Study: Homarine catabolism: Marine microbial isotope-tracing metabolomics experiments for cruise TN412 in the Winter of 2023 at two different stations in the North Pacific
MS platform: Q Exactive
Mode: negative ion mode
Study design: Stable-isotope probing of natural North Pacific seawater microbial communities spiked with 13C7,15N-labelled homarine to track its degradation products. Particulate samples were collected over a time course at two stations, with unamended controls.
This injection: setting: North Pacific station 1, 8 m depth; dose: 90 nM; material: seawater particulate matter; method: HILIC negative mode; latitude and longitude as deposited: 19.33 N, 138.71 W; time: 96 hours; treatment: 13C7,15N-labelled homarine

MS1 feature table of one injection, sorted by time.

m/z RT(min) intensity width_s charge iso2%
154.087 6.03 6.1e4 70 - -
72.008 6.05 7.7e4 62 - -
152.038 6.05 6.6e4 17 - -
92.026 6.05 5.1e4 14 - -
114.935 6.08 6.6e4 35 - -
269.116 6.08 4.7e4 11 - -
132.019 6.08 4.3e4 21 - -
95.060 6.09 1.2e5 80 - -
132.039 6.09 5.5e4 37 - -
175.098 6.09 5.4e4 14 - -
170.072 6.09 4.9e4 25 - -
251.032 6.11 5.9e4 8 - -
96.056 6.14 4.4e5 31 - -
172.062 6.14 3.7e5 36 - -
174.078 6.14 2.1e5 44 - -
69.008 6.14 2.1e5 10 - -
185.083 6.14 2.0e5 42 - -
107.037 6.14 1.8e5 21 - -
104.024 6.14 1.5e5 15 - -
174.067 6.14 1.4e5 31 - -
92.032 6.14 1.3e5 77 - -
94.040 6.14 1.1e5 13 - -
146.046 6.14 9.8e4 21 - -
150.030 6.14 9.7e4 7 - -
191.057 6.14 8.1e4 33 - -
159.030 6.14 7.3e4 22 - -
164.057 6.14 7.3e4 25 - -
123.019 6.14 7.3e4 18 - -
178.073 6.14 6.6e4 25 - -
152.082 6.14 6.6e4 27 - -
110.024 6.14 6.6e4 9 - -
124.059 6.14 6.3e4 15 - -
93.028 6.14 6.3e4 49 - -
179.093 6.14 6.2e4 18 - -
149.054 6.14 5.9e4 5 - -
112.051 6.14 5.9e4 7 - -
108.032 6.14 5.6e4 11 - -
110.071 6.14 5.5e4 23 - -
94.004 6.14 5.5e4 10 - -
126.030 6.14 5.1e4 8 - -
